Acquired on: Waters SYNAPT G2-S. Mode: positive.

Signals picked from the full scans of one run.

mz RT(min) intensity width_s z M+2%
220.059 14.51 1.5e2 33 - -
156.077 14.51 1.4e2 13 - -
205.158 14.51 1.2e2 6 - -
141.065 14.51 1.1e2 7 - -
124.087 14.52 4.0e2 8 - -
141.103 14.52 3.7e2 8 - -
109.076 14.52 3.4e2 7 - -
139.098 14.52 3.2e2 12 - -
151.098 14.52 2.9e2 40 - -
137.107 14.52 2.8e2 14 - -
167.129 14.52 2.5e2 6 - -
113.107 14.52 2.2e2 7 - -
143.082 14.52 1.7e2 8 - -
191.142 14.52 1.7e2 16 - -
137.071 14.52 1.5e2 8 - -
337.125 14.54 3.8e2 10 - -
268.151 14.54 3.3e2 9 - -
263.136 14.54 2.6e2 28 - -
288.890 14.54 1.9e2 18 - -
203.036 14.54 1.8e2 14 - -
222.112 14.54 1.7e2 27 - -
159.100 14.54 1.6e2 28 - -
119.086 14.54 1.4e2 12 - -
105.963 14.54 1.1e2 7 - -
285.873 14.54 1.1e2 7 - -
194.005 14.57 2.8e2 8 - -
149.953 14.57 2.6e2 20 - -
201.864 14.57 1.9e2 22 - -
263.146 14.57 1.8e2 20 - -
217.860 14.57 1.5e2 19 - -
126.971 14.57 1.4e2 17 - -
152.119 14.59 4.2e2 11 - -
168.114 14.59 2.2e2 7 - -
149.083 14.59 2.1e2 8 - -
123.055 14.59 2.0e2 7 - -
155.082 14.59 2.0e2 12 - -
140.117 14.59 1.6e2 11 - -
184.108 14.59 1.4e2 7 - -
112.088 14.59 1.4e2 6 - -
166.133 14.59 1.2e2 7 - -
143.118 14.59 1.1e2 7 - -
148.087 14.60 4.2e2 36 - -
138.066 14.60 3.0e2 23 - -
154.097 14.60 2.9e2 28 - -
164.081 14.60 2.3e2 5 - -
185.138 14.60 1.9e2 7 - -
165.113 14.60 1.9e2 36 - -
123.092 14.60 1.8e2 23 - -
153.103 14.60 1.7e2 12 - -
183.124 14.60 1.7e2 11 - -
282.050 14.60 1.3e2 7 - -
201.046 14.60 1.1e2 7 - -
130.978 14.64 4.2e2 5 - -
188.987 14.64 1.8e2 11 - -
190.873 14.64 1.7e2 8 - -
311.127 14.64 1.6e2 12 - -
298.879 14.64 1.6e2 17 - -
326.217 14.64 1.6e2 13 - -
132.957 14.64 1.5e2 9 - -
171.978 14.64 1.2e2 13 - -
186.009 14.64 1.1e2 11 - -
206.154 14.65 3.6e2 41 - -
289.098 14.65 3.4e2 8 - -
475.325 14.65 3.3e2 14 - -
319.115 14.65 3.0e2 17 - -
166.959 14.65 2.2e2 8 - -
164.128 14.65 1.7e2 19 - -
176.982 14.65 1.6e2 11 - -
208.005 14.65 1.4e2 7 - -
294.852 14.65 1.3e2 7 - -
216.872 14.65 1.1e2 11 - -
878.335 14.67 2.1e2 8 - -
212.017 14.67 1.8e2 31 - -
302.901 14.67 1.3e2 7 - -
103.956 14.67 9.4e1 11 - -
100.076 14.69 1.3e2 8 - -
270.886 14.72 2.6e2 10 - -
165.982 14.72 2.3e2 12 - -
210.950 14.72 1.9e2 16 - -
243.872 14.72 1.1e2 11 - -
297.877 14.72 1.1e2 7 - -
210.168 14.73 4.2e2 15 - -
148.977 14.73 3.3e2 17 - -
196.920 14.73 2.8e2 13 - -
326.215 14.73 2.0e2 11 - -
220.906 14.73 2.0e2 17 - -
172.954 14.73 2.0e2 11 - -
152.954 14.73 1.9e2 7 - -
208.912 14.73 1.6e2 12 - -
234.933 14.73 1.5e2 13 - -
174.901 14.73 1.5e2 7 - -
260.889 14.73 1.4e2 20 - -
295.847 14.73 1.3e2 7 - -
281.886 14.73 1.2e2 7 - -
300.873 14.73 1.2e2 9 - -
177.980 14.73 1.1e2 6 - -
205.920 14.73 9.2e1 11 - -
196.003 14.75 1.6e2 6 - -
183.963 14.75 1.6e2 13 - -
134.039 14.75 1.2e2 17 - -
177.957 14.75 1.2e2 12 - -
142.989 14.75 1.2e2 27 - -
117.070 14.75 8.7e1 6 - -
125.082 14.78 2.9e2 7 - -
113.071 14.78 2.1e2 7 - -
155.083 14.78 2.0e2 8 - -
192.101 14.78 1.3e2 7 - -
183.124 14.78 1.1e2 7 - -
130.098 14.78 1.0e2 8 - -
122.072 14.80 3.4e2 8 - -
112.087 14.80 2.9e2 6 - -
136.086 14.80 2.7e2 7 - -
109.076 14.80 2.4e2 12 - -
154.134 14.80 1.8e2 8 - -
127.087 14.80 1.6e2 13 - -
144.114 14.80 1.3e2 8 - -
169.989 14.80 1.3e2 8 - -
167.130 14.80 1.2e2 8 - -
114.949 14.80 1.1e2 10 - -
166.134 14.80 1.1e2 7 - -
189.000 14.82 2.0e2 22 - -
132.969 14.82 1.7e2 15 - -
151.949 14.82 1.6e2 10 - -
119.968 14.82 9.6e1 9 - -
244.867 14.83 4.2e2 13 - -
220.936 14.83 1.2e2 10 - -
294.847 14.83 8.7e1 7 - -
117.102 14.86 2.5e2 7 - -
137.107 14.86 2.0e2 8 - -
113.108 14.86 1.7e2 13 - -
132.004 14.86 1.6e2 12 - -
153.066 14.86 1.4e2 7 - -
163.097 14.88 1.2e2 7 - -
171.980 14.90 1.2e2 9 - -
225.886 14.90 1.0e2 9 - -
170.976 14.91 1.9e2 21 - -
250.858 14.91 1.2e2 7 - -
